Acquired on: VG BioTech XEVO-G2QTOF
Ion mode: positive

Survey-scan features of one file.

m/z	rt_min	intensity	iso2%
955.524	5.86	7.7e2	-
151.074	5.86	7.1e2	-
1018.500	5.86	4.1e2	-
452.259	5.87	6.2e2	-
630.298	5.87	5.6e2	-
1154.453	5.87	5.2e2	-
434.247	5.87	4.5e2	-
974.530	5.87	4.4e2	-
570.220	5.87	1.1e3	-
471.271	5.87	8.2e2	-
449.234	5.87	6.3e2	-
1037.498	5.87	6.2e2	-
319.193	5.87	5.5e2	-
1075.495	5.87	4.4e2	-
1169.926	5.87	4.2e2	-
488.278	5.87	1.1e3	-
567.164	5.87	5.6e2	-
1173.463	5.88	1.2e3	-
735.302	5.88	1.1e3	-
265.156	5.88	1.0e3	-
937.523	5.88	4.5e2	-
1170.005	5.88	4.3e2	-
991.560	5.88	4.0e2	-
434.240	5.88	6.1e2	-
1017.454	5.88	5.9e2	-
284.174	5.88	4.0e2	-
623.202	5.88	7.6e2	-
551.213	5.88	4.1e2	-
602.248	5.88	4.6e2	-
602.277	5.89	7.5e2	-
453.266	5.89	5.1e2	-
435.259	5.89	4.8e2	-
1074.490	5.89	9.9e2	-
415.234	5.89	9.7e2	-
449.228	5.89	7.4e2	-
1413.101	5.89	4.1e2	-
570.241	5.89	1.1e3	-
1154.450	5.89	5.2e2	-
1055.537	5.89	4.2e2	-
602.259	5.89	1.0e3	-
453.258	5.89	6.2e2	-
1135.456	5.89	5.4e2	-
630.298	5.89	4.7e2	-
735.313	5.90	7.2e2	-
1135.474	5.90	5.1e2	-
1153.482	5.90	8.2e2	-
126.098	5.90	6.6e2	-
435.246	5.90	5.2e2	-
612.287	5.90	4.5e2	-
434.247	5.90	4.0e2	-
623.197	5.90	8.4e2	-
1017.465	5.90	5.8e2	-
1073.477	5.91	1.0e3	-
449.234	5.91	9.7e2	-
1173.492	5.91	6.9e2	-
1075.509	5.91	5.6e2	-
1036.511	5.91	4.9e2	-
1092.514	5.91	4.9e2	-
1151.505	5.91	5.4e2	-
1153.454	5.91	6.1e2	-
735.297	5.91	5.8e2	-
449.222	5.91	4.0e2	-
1053.458	5.91	1.1e3	-
488.277	5.91	8.2e2	-
1074.500	5.92	5.7e2	-
1151.415	5.92	5.1e2	-
735.322	5.92	4.0e2	-
158.959	5.92	4.2e2	-
1133.483	5.93	4.3e2	-
1054.484	5.93	7.5e2	-
471.274	5.93	5.6e2	-
265.155	5.93	4.3e2	-
623.186	5.93	6.8e2	-
301.179	5.93	6.1e2	-
488.270	5.93	4.9e2	-
570.234	5.93	4.6e2	-
1072.467	5.94	4.1e2	-
630.292	5.94	5.4e2	-
451.243	5.95	1.0e3	-
283.170	5.96	1.1e3	-
423.251	5.96	4.5e2	-
1170.453	5.96	5.1e2	-
1169.438	5.97	7.6e2	-
433.232	5.97	4.7e2	-
531.207	5.97	7.0e2	-
569.225	5.98	6.3e2	-
549.221	5.98	9.4e2	-
569.220	6.00	4.5e2	-
110.020	6.00	5.6e2	-
441.299	6.00	7.8e2	-
568.226	6.01	6.2e2	-
112.018	6.01	5.3e2	-
1005.491	6.02	6.3e2	-
548.326	6.02	9.3e2	-
1006.517	6.02	1.2e3	-
281.156	6.03	1.1e3	-
546.302	6.03	4.1e2	-
1006.542	6.03	8.8e2	-
548.331	6.03	7.6e2	-
467.239	6.03	6.3e2	25
548.320	6.04	1.0e3	-
281.153	6.04	1.0e3	-
520.293	6.04	1.0e3	-
533.220	6.04	6.6e2	-
211.129	6.04	4.1e2	-
449.226	6.04	7.3e2	-
1005.549	6.05	6.2e2	-
299.168	6.06	7.2e2	-
520.298	6.06	6.2e2	-
486.258	6.06	5.9e2	-
533.221	6.06	5.0e2	-
169.977	6.06	4.7e2	-
281.157	6.07	4.9e2	-
128.950	6.07	4.0e2	-
485.262	6.08	6.0e2	-
158.961	6.11	9.4e2	-
469.260	6.11	8.8e2	-
123.084	6.12	4.1e2	-
973.522	6.12	4.6e2	-
504.296	6.12	8.8e2	-
112.018	6.12	7.3e2	-
567.234	6.13	6.0e2	-
973.539	6.13	8.8e2	-
525.224	6.13	4.1e2	-
469.257	6.14	1.3e3	8
130.967	6.14	4.5e2	-
532.322	6.14	6.2e2	-
549.205	6.14	5.0e2	-
569.236	6.15	5.9e2	-
532.330	6.15	7.0e2	-
549.225	6.15	5.9e2	-
451.249	6.16	5.8e2	-
469.263	6.16	7.8e2	-
441.304	6.17	4.2e2	-
550.225	6.17	5.6e2	-
443.313	6.17	4.9e2	-
397.141	6.17	4.3e2	-
568.232	6.18	9.3e2	-
226.177	6.18	5.4e2	-
505.222	6.18	4.3e2	-
425.300	6.18	6.4e2	-
172.104	6.18	5.6e2	-
570.251	6.18	6.8e2	-
397.134	6.18	4.9e2	-
226.181	6.19	6.0e2	-
451.240	6.19	4.0e2	-
568.239	6.19	6.1e2	-
570.243	6.19	5.0e2	-
1057.546	6.19	5.7e2	-
435.262	6.19	5.4e2	-
1155.487	6.20	6.9e2	-
1039.518	6.20	5.4e2	-
568.230	6.20	8.8e2	-
1137.440	6.20	7.8e2	-
1058.494	6.20	5.0e2	-
1055.508	6.20	5.8e2	-
1055.488	6.21	4.3e2	-
1155.472	6.21	6.1e2	-
365.147	6.21	6.9e2	-
1040.524	6.21	9.6e2	-
485.251	6.22	4.0e2	-
607.210	6.22	6.3e2	-
1119.473	6.22	5.8e2	-
485.257	6.22	5.8e2	-
607.186	6.22	5.5e2	-
124.084	6.22	4.7e2	-
365.142	6.22	1.1e3	-
1140.480	6.23	1.1e3	8
1021.496	6.23	9.8e2	-
1120.484	6.23	4.7e2	-
1040.483	6.23	7.6e2	-
1003.525	6.23	5.2e2	-
1140.454	6.23	5.2e2	-
586.269	6.23	1.2e3	-
515.208	6.23	8.5e2	-
473.282	6.23	5.3e2	-
1119.456	6.23	7.9e2	-
615.315	6.23	6.0e2	-
534.232	6.23	5.3e2	-
1022.491	6.23	5.1e2	-
389.249	6.23	5.1e2	-
151.076	6.23	4.4e2	-
1040.535	6.23	1.1e3	-
425.268	6.23	6.3e2	-
107.086	6.23	4.0e2	-
267.173	6.24	1.2e3	-
417.242	6.24	9.3e2	-
614.297	6.24	7.7e2	-
586.256	6.24	7.7e2	-
454.260	6.24	5.6e2	-
1060.532	6.24	5.2e2	-
1003.493	6.24	8.3e2	-
607.195	6.24	6.4e2	-
1021.531	6.24	5.5e2	-
1021.482	6.24	5.1e2	-
126.099	6.24	4.3e2	-
436.252	6.26	4.5e2	-
607.187	6.26	4.4e2	-
365.131	6.27	5.5e2	-
1139.498	6.27	7.5e2	-
549.204	6.27	5.7e2	-
1056.491	6.27	4.5e2	-
1058.483	6.27	4.2e2	-
267.174	6.27	6.9e2	-
607.198	6.27	5.5e2	-
550.217	6.27	4.0e2	-
586.256	6.28	4.1e2	-
505.190	6.28	7.5e2	-
553.245	6.28	4.9e2	-
552.230	6.29	9.4e2	-
453.256	6.29	6.1e2	-
158.959	6.29	5.2e2	-
363.128	6.29	6.0e2	-
707.365	6.29	4.9e2	-
112.019	6.29	6.8e2	-
567.228	6.30	7.2e2	-
505.184	6.30	9.3e2	-
549.224	6.30	8.2e2	-
552.235	6.30	7.1e2	-
549.206	6.31	8.0e2	-
505.193	6.31	5.7e2	-
567.228	6.33	4.2e2	-
110.018	6.33	4.2e2	-
453.262	6.34	1.1e3	-
534.341	6.34	6.1e2	-
285.185	6.35	1.3e3	-
435.245	6.36	4.4e2	-
506.306	6.36	6.2e2	-
613.300	6.37	1.2e3	-
267.174	6.38	8.9e2	-
532.330	6.38	7.4e2	-
415.224	6.39	4.7e2	-
110.019	6.39	4.7e2	-
532.324	6.39	1.2e3	-
433.241	6.39	1.0e3	-
453.263	6.39	5.4e2	-
130.966	6.40	4.1e2	-
435.247	6.40	4.0e2	-
470.259	6.40	5.7e2	-
265.159	6.40	5.3e2	-
452.252	6.41	8.1e2	-
433.234	6.41	1.2e3	-
973.531	6.41	4.5e2	-
532.318	6.41	6.5e2	-
525.226	6.42	5.9e2	-
533.222	6.42	5.3e2	-
505.296	6.42	4.0e2	-
532.330	6.42	8.1e2	-
169.087	6.43	9.1e2	-
471.266	6.43	4.5e2	-
153.125	6.43	4.0e2	-
433.243	6.43	6.6e2	-
453.256	6.44	5.5e2	-
435.247	6.44	4.3e2	-
453.269	6.45	5.0e2	-
110.019	6.46	4.0e2	-
158.961	6.46	9.9e2	-
169.086	6.47	5.1e2	-
439.284	6.48	1.0e3	-
455.283	6.49	5.4e2	-
311.204	6.49	6.5e2	-
471.279	6.50	7.5e2	-
425.302	6.50	6.0e2	-
535.245	6.50	5.8e2	-
534.340	6.50	6.3e2	-
294.194	6.50	5.5e2	-
265.160	6.50	6.0e2	-
454.259	6.51	6.4e2	-
941.536	6.51	6.2e2	-
125.096	6.51	5.1e2	-
472.281	6.51	7.8e2	-
535.228	6.51	6.0e2	-
527.242	6.51	4.9e2	-
1015.511	6.51	4.1e2	-
417.243	6.51	7.8e2	-
942.542	6.52	5.0e2	-
455.278	6.52	9.4e2	-
437.265	6.52	6.5e2	-
172.105	6.52	4.6e2	-
534.348	6.52	5.0e2	-
268.176	6.52	4.0e2	-
143.069	6.52	4.0e2	-
311.200	6.53	1.0e3	-
265.157	6.53	6.2e2	-
454.265	6.53	8.3e2	-
941.551	6.53	5.8e2	-
553.237	6.53	4.8e2	-
535.247	6.53	5.1e2	-
455.267	6.54	5.9e2	-
153.128	6.54	5.2e2	-
265.162	6.54	6.1e2	-
437.265	6.54	5.2e2	-
454.269	6.55	7.3e2	-
472.279	6.56	5.3e2	-
516.330	6.56	5.3e2	-
509.241	6.56	4.7e2	-
509.226	6.56	4.1e2	-
284.172	6.56	4.1e2	-
488.308	6.56	1.1e3	-
454.264	6.57	7.2e2	-
488.302	6.58	6.4e2	-
453.256	6.59	1.0e3	-
267.174	6.61	4.8e2	-
365.143	6.62	5.5e2	-
110.020	6.63	4.1e2	-
169.979	6.63	4.1e2	-
469.253	6.63	6.8e2	-
435.246	6.63	4.0e2	-
486.280	6.63	4.0e2	-
514.320	6.63	5.7e2	-
435.257	6.64	5.9e2	-
283.170	6.65	8.7e2	-
514.307	6.65	4.4e2	-
453.257	6.65	8.8e2	-
381.137	6.66	4.0e2	-
533.229	6.66	9.4e2	-
469.258	6.66	7.3e2	-
533.221	6.66	1.2e3	-
552.241	6.66	4.9e2	-
471.273	6.66	4.6e2	-
453.260	6.67	6.8e2	-
435.249	6.67	6.0e2	-
451.254	6.68	4.0e2	-
487.268	6.69	8.3e2	-
525.225	6.69	5.2e2	-
441.305	6.70	7.7e2	-
788.319	6.70	4.5e2	-
532.326	6.70	5.0e2	-
787.361	6.70	5.9e2	-
273.226	6.70	5.1e2	-
767.379	6.70	4.9e2	-
487.275	6.70	6.6e2	-
504.296	6.71	9.8e2	-
691.347	6.71	4.6e2	-
255.210	6.71	8.5e2	-
767.393	6.71	7.2e2	-
788.321	6.71	4.4e2	-
767.419	6.72	7.3e2	-
406.278	6.72	4.6e2	-
265.159	6.72	4.7e2	-
487.269	6.72	8.6e2	-
532.330	6.72	7.2e2	-
504.290	6.73	6.5e2	-
788.346	6.73	4.9e2	-
691.351	6.73	4.5e2	-
455.281	6.75	8.1e2	-
450.232	6.78	9.3e2	-
158.961	6.78	7.9e2	-
431.223	6.79	6.8e2	-
284.171	6.79	5.0e2	-
469.262	6.79	1.1e3	-
485.247	6.79	4.2e2	-
470.265	6.79	5.9e2	-
405.276	6.80	4.7e2	-
435.253	6.81	6.0e2	-
269.189	6.81	9.4e2	-
435.258	6.81	7.3e2	-
265.157	6.81	7.1e2	-
433.239	6.81	7.9e2	-
110.020	6.82	4.4e2	-
534.334	6.83	4.5e2	-
490.311	6.83	4.8e2	-
295.222	6.83	4.6e2	-
506.302	6.83	4.6e2	-
435.251	6.83	1.1e3	-
527.239	6.83	7.1e2	-
488.300	6.83	1.1e3	-
994.590	6.83	4.0e2	-
454.258	6.83	7.2e2	-
454.265	6.83	9.4e2	-
471.274	6.84	6.4e2	-
490.318	6.84	5.0e2	-
268.176	6.84	4.9e2	-
112.017	6.84	9.1e2	-
438.268	6.84	4.3e2	-
454.269	6.84	7.6e2	-
992.568	6.84	6.3e2	-
130.963	6.85	4.4e2	-
1013.472	6.85	4.1e2	-
284.163	6.85	4.6e2	-
304.120	6.86	7.9e2	-
453.265	6.86	1.2e3	-
505.309	6.86	4.8e2	-
426.307	6.86	5.6e2	-
990.548	6.86	5.1e2	-
533.326	6.87	1.2e3	-
266.629	6.87	5.1e2	-
751.384	6.87	8.3e2	-
507.236	6.87	5.8e2	-
749.385	6.87	5.3e2	-
498.217	6.87	4.5e2	-
171.079	6.87	9.3e2	-
939.525	6.87	7.8e2	-
1014.488	6.87	7.1e2	-
1001.474	6.87	1.1e3	-
691.360	6.87	5.1e2	-
1460.811	6.87	5.1e2	-
426.314	6.87	5.0e2	-
741.878	6.87	4.5e2	-
284.107	6.87	9.5e2	-
